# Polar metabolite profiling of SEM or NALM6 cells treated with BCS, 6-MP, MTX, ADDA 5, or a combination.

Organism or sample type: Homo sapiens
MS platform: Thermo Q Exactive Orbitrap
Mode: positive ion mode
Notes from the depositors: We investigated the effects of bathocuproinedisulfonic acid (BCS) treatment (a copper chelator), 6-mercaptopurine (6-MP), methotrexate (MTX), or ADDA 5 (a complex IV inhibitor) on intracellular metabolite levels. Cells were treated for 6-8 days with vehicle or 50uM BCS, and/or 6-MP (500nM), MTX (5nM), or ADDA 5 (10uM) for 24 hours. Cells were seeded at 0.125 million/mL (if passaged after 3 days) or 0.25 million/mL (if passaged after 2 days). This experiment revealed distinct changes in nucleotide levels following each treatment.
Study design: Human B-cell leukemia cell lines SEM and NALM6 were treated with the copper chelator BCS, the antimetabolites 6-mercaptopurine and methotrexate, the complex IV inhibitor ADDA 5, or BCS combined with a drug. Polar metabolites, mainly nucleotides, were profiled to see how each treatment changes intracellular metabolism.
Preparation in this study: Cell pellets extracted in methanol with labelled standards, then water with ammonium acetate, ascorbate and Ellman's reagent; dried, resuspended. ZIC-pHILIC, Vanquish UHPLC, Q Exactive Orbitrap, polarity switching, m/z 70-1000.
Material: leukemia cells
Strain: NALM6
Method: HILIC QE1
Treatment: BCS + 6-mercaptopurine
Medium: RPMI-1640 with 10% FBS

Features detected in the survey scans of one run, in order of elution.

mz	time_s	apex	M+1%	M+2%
213.015	673	4.8e4	-	-
437.092	673	4.1e4	-	-
238.089	673	4.0e4	-	-
439.224	673	3.8e4	-	-
462.361	673	3.6e4	-	-
368.165	673	3.1e4	-	-
165.029	673	2.9e4	-	-
502.242	673	2.9e4	-	-
675.167	673	2.8e4	-	-
367.096	673	2.8e4	-	-
144.065	675	2.5e5	-	-
332.974	675	1.7e5	-	-
386.080	675	1.5e5	-	-
267.118	675	1.1e5	-	-
249.071	675	8.9e4	-	-
337.076	675	5.4e4	-	-
475.083	675	3.9e4	-	-
179.045	675	3.7e4	-	-
828.088	678	1.3e5	-	-
621.317	678	7.5e4	-	-
343.147	680	3.6e4	-	-
320.061	681	2.1e5	-	-
506.959	681	1.7e5	-	-
444.031	681	1.7e5	-	-
709.791	681	1.4e5	-	-
613.125	681	8.5e4	-	-
528.940	681	3.9e4	-	-
398.092	681	3.6e4	-	-
621.568	683	6.8e4	-	-
523.971	683	4.8e4	-	-
123.091	683	3.0e4	-	-
305.061	683	2.7e4	-	-
484.975	684	9.4e5	11	-
502.002	684	5.6e5	12	-
547.971	684	2.0e5	23	16
709.934	684	1.6e5	-	-
506.943	684	1.0e5	-	-
710.650	684	5.1e4	-	-
579.921	684	5.0e4	-	-
330.938	684	4.8e4	-	-
